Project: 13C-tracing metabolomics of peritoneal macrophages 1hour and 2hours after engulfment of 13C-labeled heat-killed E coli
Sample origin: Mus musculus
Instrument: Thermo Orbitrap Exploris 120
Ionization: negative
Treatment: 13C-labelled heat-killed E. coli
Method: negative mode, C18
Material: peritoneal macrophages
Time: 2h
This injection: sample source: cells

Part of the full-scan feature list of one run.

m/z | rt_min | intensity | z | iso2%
228.064 | 0.58 | 1.2e5 | - | -
254.883 | 0.58 | 1.1e5 | - | -
180.860 | 0.58 | 1.1e5 | - | -
211.929 | 0.58 | 9.6e4 | - | -
177.860 | 0.58 | 9.4e4 | - | -
654.124 | 0.58 | 9.0e4 | - | -
109.041 | 0.58 | 8.7e4 | - | -
147.959 | 0.58 | 8.4e4 | - | -
304.061 | 0.58 | 6.4e4 | - | -
76.519 | 0.58 | 6.4e4 | - | -
288.066 | 0.58 | 6.2e4 | - | -
178.943 | 0.58 | 6.0e4 | - | -
328.059 | 0.58 | 4.0e5 | - | -
189.040 | 0.58 | 2.7e5 | - | -
307.074 | 0.58 | 2.4e5 | - | -
426.035 | 0.58 | 1.9e5 | - | -
406.002 | 0.58 | 1.9e5 | - | -
338.067 | 0.58 | 1.6e5 | - | -
178.859 | 0.58 | 1.2e5 | - | -
566.106 | 0.58 | 1.0e5 | - | -
189.004 | 0.58 | 8.9e4 | - | -
161.914 | 0.58 | 8.6e4 | - | -
152.887 | 0.58 | 8.4e4 | - | -
172.842 | 0.58 | 8.0e4 | - | -
171.947 | 0.58 | 7.1e4 | - | -
325.991 | 0.58 | 6.6e4 | - | -
137.892 | 0.59 | 3.1e5 | - | -
274.141 | 0.59 | 7.3e4 | - | -
201.802 | 0.59 | 3.8e5 | - | -
133.992 | 0.59 | 2.5e5 | - | -
334.046 | 0.59 | 2.0e5 | - | -
191.067 | 0.59 | 1.4e5 | - | -
232.094 | 0.59 | 1.2e5 | - | -
161.057 | 0.59 | 6.4e4 | - | -
337.018 | 0.59 | 6.2e4 | - | -
239.017 | 0.59 | 6.0e4 | - | -
103.040 | 0.60 | 3.2e5 | - | -
266.946 | 0.60 | 2.7e5 | - | -
335.050 | 0.60 | 2.3e5 | - | -
193.816 | 0.60 | 1.6e5 | - | -
